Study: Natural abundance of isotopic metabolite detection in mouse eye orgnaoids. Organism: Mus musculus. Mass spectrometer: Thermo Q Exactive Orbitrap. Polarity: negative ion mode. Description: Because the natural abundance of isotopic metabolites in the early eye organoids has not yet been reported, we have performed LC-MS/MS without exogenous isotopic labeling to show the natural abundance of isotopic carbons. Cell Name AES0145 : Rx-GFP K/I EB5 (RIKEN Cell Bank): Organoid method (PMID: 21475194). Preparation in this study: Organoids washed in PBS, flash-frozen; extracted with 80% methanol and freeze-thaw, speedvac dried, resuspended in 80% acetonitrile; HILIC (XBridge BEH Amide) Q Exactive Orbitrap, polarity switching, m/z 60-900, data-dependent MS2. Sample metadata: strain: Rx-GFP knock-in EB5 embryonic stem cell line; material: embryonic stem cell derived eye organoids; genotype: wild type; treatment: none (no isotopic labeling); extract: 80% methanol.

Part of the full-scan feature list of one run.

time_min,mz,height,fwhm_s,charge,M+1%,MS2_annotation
3.23,227.2016,6.8e6,8,1,14,
3.23,90.0283,2.5e6,13,-,-,
3.23,213.1860,2.0e6,10,1,14,
3.23,513.0904,1.5e6,7,-,-,
3.23,197.1546,1.2e6,10,1,14,
3.23,163.0765,1.2e6,10,-,-,
3.23,297.2435,1.2e6,8,1,18,
3.26,305.1792,3.8e7,7,1,15,
3.26,155.0714,1.4e6,10,1,10,
3.29,199.1703,8.0e6,10,1,11,
3.29,136.9914,4.6e6,8,-,-,C3H5O4S-
3.29,346.2601,2.7e6,8,1,17,
3.29,377.2006,2.6e6,8,1,20,
3.31,461.1817,1.1e6,8,1,31,
3.31,380.7142,1.0e6,20,-,-,
3.34,135.0451,1.5e6,15,1,7,
3.34,185.1547,1.3e6,12,1,11,
3.34,269.2120,1.2e6,10,1,16,
3.37,92.0351,8.6e6,7,-,-,
3.37,144.0455,2.1e6,8,1,6,
3.37,121.0295,1.7e6,13,1,7,
3.40,286.1845,4.5e6,7,1,14,
3.40,65.0144,2.0e6,31,-,-,
3.40,106.0413,1.9e6,7,1,3,
3.40,269.1392,1.6e6,10,1,12,
3.43,88.0409,3.3e6,20,-,-,
3.43,60.0170,2.0e6,27,-,-,
3.43,229.0356,9.3e5,7,-,-,
3.43,417.1557,9.1e5,12,1,22,
3.45,447.1343,7.8e6,7,1,20,
3.45,141.0169,6.0e6,32,-,-,
3.45,171.1391,3.7e6,8,1,9,
3.45,271.2276,8.0e5,10,1,16,
3.48,171.0121,8.1e6,7,1,7,
3.48,248.0798,1.1e6,8,2,24,
3.51,92.0350,9.3e6,23,-,-,
3.51,157.1234,8.0e6,12,1,9,
3.51,155.1078,1.7e6,10,1,9,
3.54,221.0818,5.1e6,7,1,11,C12H13O4-
3.54,258.1530,1.1e6,7,1,13,
